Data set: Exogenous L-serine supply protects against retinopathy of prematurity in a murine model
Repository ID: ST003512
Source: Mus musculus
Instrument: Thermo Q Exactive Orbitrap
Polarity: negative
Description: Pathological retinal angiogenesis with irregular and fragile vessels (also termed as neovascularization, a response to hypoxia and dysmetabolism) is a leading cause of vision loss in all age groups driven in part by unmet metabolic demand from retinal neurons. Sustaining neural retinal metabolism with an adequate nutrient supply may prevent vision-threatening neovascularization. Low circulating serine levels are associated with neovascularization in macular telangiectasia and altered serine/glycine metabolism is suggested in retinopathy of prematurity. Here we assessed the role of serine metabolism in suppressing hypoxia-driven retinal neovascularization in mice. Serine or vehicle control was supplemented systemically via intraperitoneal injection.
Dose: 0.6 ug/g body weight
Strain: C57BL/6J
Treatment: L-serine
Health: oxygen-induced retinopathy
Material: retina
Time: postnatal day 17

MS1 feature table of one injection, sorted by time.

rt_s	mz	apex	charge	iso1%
444	205.831	1.9e4	-	-
444	139.006	1.6e4	-	-
444	149.070	1.3e4	-	-
445	176.055	4.7e4	-	-
447	300.038	8.7e4	1	11
447	107.933	4.4e4	-	-
447	94.996	2.2e4	-	-
447	174.953	2.1e4	-	-
448	218.103	1.5e4	-	-
449	196.993	7.4e4	-	-
449	232.923	5.9e4	-	-
449	126.018	4.3e4	-	-
449	173.956	3.4e4	-	-
449	203.833	2.2e4	-	-
449	155.945	2.0e4	-	-
449	132.866	1.7e4	-	-
449	156.943	1.6e4	-	-
449	169.060	1.3e4	-	-
450	144.029	8.5e4	-	-
450	140.985	4.6e4	-	-
450	116.034	4.5e4	-	-
450	194.938	2.8e4	-	-
450	292.890	2.0e4	-	-
450	192.032	2.0e4	-	-
450	411.125	1.7e4	-	-
450	134.863	1.4e4	-	-
453	194.867	6.0e4	-	-
453	196.865	5.1e4	-	-
453	150.016	3.2e4	-	-
453	250.038	1.6e4	-	-
453	279.059	1.3e4	-	-
453	82.953	1.2e4	-	-
454	301.999	9.7e4	-	-
454	226.082	4.0e4	-	-
454	418.097	2.6e4	-	-
454	89.039	2.4e4	-	-
454	372.104	2.0e4	-	-
454	198.863	1.4e4	-	-
454	201.112	1.4e4	-	-
456	91.039	8.2e4	-	-
457	129.031	1.9e4	-	-
457	170.995	1.5e4	-	-
457	216.967	1.3e4	-	-
458	125.899	3.9e4	-	-
458	125.898	3.1e4	-	-
458	121.028	2.0e4	-	-
458	543.139	2.0e4	-	-
458	593.263	1.2e4	-	-
458	254.033	1.2e4	-	-
460	557.135	9.2e4	1	22
460	77.968	2.6e4	-	-
460	94.963	1.8e4	-	-
460	198.979	1.8e4	-	-
460	115.579	1.8e4	-	-
460	100.003	1.2e4	-	-
461	330.068	7.0e4	-	-
461	386.120	5.5e4	-	-
461	298.023	2.3e4	-	-
462	305.028	5.2e4	-	-
462	128.007	3.9e4	-	-
462	134.021	2.6e4	-	-
462	84.717	2.5e4	-	-
462	85.998	2.1e4	-	-
462	78.387	2.0e4	-	-
462	282.251	2.0e4	-	-
462	353.960	1.9e4	-	-
462	185.045	1.9e4	-	-
462	88.490	1.7e4	-	-
462	684.305	1.3e4	-	-
462	87.297	1.2e4	-	-
464	149.045	1.0e5	-	-
464	68.013	9.3e4	-	-
464	106.060	6.6e4	-	-
464	204.088	5.1e4	-	-
464	160.061	4.5e4	-	-
464	177.040	4.0e4	-	-
464	155.035	3.5e4	-	-
464	197.057	2.5e4	-	-
464	93.045	2.2e4	-	-
464	95.060	2.0e4	-	-
464	253.083	2.0e4	-	-
464	94.996	2.0e4	-	-
464	240.088	1.9e4	-	-
464	67.029	1.8e4	-	-
464	221.933	1.8e4	-	-
464	264.099	1.8e4	-	-
464	139.061	1.7e4	-	-
464	462.314	1.7e4	-	-
464	179.092	1.6e4	-	-
464	249.088	1.6e4	-	-
464	222.077	1.6e4	-	-
464	100.683	1.5e4	-	-
464	218.067	1.5e4	-	-
464	78.355	1.4e4	-	-
464	208.062	1.3e4	-	-
465	803.234	1.0e5	1	37
465	136.027	8.6e4	-	-
465	128.060	4.6e4	-	-
465	231.097	3.9e4	-	-
465	573.109	2.8e4	-	-
465	121.028	2.8e4	-	-
465	103.014	2.6e4	-	-
465	182.046	2.5e4	-	-
465	78.386	2.4e4	-	-
465	120.043	1.7e4	-	-
465	279.674	1.6e4	-	-
465	115.075	1.5e4	-	-
465	629.260	1.5e4	-	-
465	279.232	1.5e4	-	-
465	69.892	1.4e4	-	-
465	212.056	1.4e4	-	-
465	351.054	1.3e4	-	-
465	192.076	1.3e4	-	-
465	129.044	1.2e4	-	-
466	147.030	3.1e4	-	-
466	69.008	2.5e4	-	-
466	119.035	2.1e4	-	-
466	574.998	2.0e4	-	-
466	323.030	1.7e4	-	-
466	246.098	1.6e4	-	-
466	906.129	1.5e4	-	-
466	684.294	1.5e4	-	-
466	187.219	1.4e4	-	-
466	280.085	1.4e4	-	-
466	226.535	1.4e4	-	-
466	97.003	1.3e4	-	-
466	278.115	1.2e4	-	-
467	89.013	5.3e4	-	-
467	142.916	5.0e4	-	-
467	106.020	4.6e4	-	-
467	135.059	3.8e4	-	-
467	199.072	3.5e4	-	-
467	140.918	3.0e4	-	-
467	199.061	2.4e4	-	-
467	84.717	2.0e4	-	-
467	107.015	1.9e4	-	-
467	69.919	1.7e4	-	-
467	88.491	1.5e4	-	-
467	270.110	1.3e4	-	-
467	78.355	1.2e4	-	-
469	160.050	7.8e4	-	-
469	226.760	5.7e4	-	-
469	133.039	4.7e4	-	-
469	197.082	2.3e4	-	-
469	84.008	1.9e4	-	-
469	141.019	1.4e4	-	-
469	180.076	1.4e4	-	-
470	149.045	1.1e5	-	-
470	266.996	7.8e4	-	-
470	106.059	5.5e4	-	-
470	135.002	2.6e4	-	-
470	139.050	2.6e4	-	-
470	164.064	2.2e4	-	-
470	107.055	2.1e4	-	-
470	149.053	1.8e4	-	-
470	134.022	1.8e4	-	-
470	94.040	1.5e4	-	-
470	89.038	1.4e4	-	-
470	219.088	1.4e4	-	-
470	123.030	1.4e4	-	-
470	181.072	1.3e4	-	-
470	206.067	1.3e4	-	-
471	86.023	2.7e4	-	-
471	256.783	2.6e4	-	-
471	414.125	1.6e4	-	-
471	69.918	1.5e4	-	-
473	258.781	5.0e4	-	-
473	260.779	2.4e4	-	-
473	825.215	1.6e4	-	-
473	252.934	1.5e4	-	-
473	254.932	1.5e4	-	-
474	338.072	5.9e4	-	-
474	254.033	4.6e4	-	-
474	116.034	3.3e4	-	-
474	249.781	2.3e4	-	-
474	179.033	2.0e4	-	-
474	247.783	1.5e4	-	-
474	251.779	1.3e4	-	-
474	290.953	1.3e4	-	-
474	399.114	1.2e4	-	-
475	115.002	5.1e4	-	-
475	112.987	2.5e4	-	-
475	190.034	1.7e4	-	-
475	83.012	1.3e4	-	-
476	188.074	2.4e4	-	-
478	173.055	1.5e4	-	-
479	127.075	3.7e4	-	-
479	74.023	2.3e4	-	-
479	192.032	2.1e4	-	-
479	130.059	1.9e4	-	-
479	136.100	1.7e4	-	-
483	152.022	4.8e4	-	-
483	131.083	1.5e4	-	-
483	150.017	1.3e4	-	-
483	517.210	1.3e4	-	-
483	226.109	1.2e4	-	-
485	203.066	4.5e4	-	-
485	441.088	1.8e4	-	-
485	388.135	1.7e4	-	-
486	75.007	5.8e4	-	-
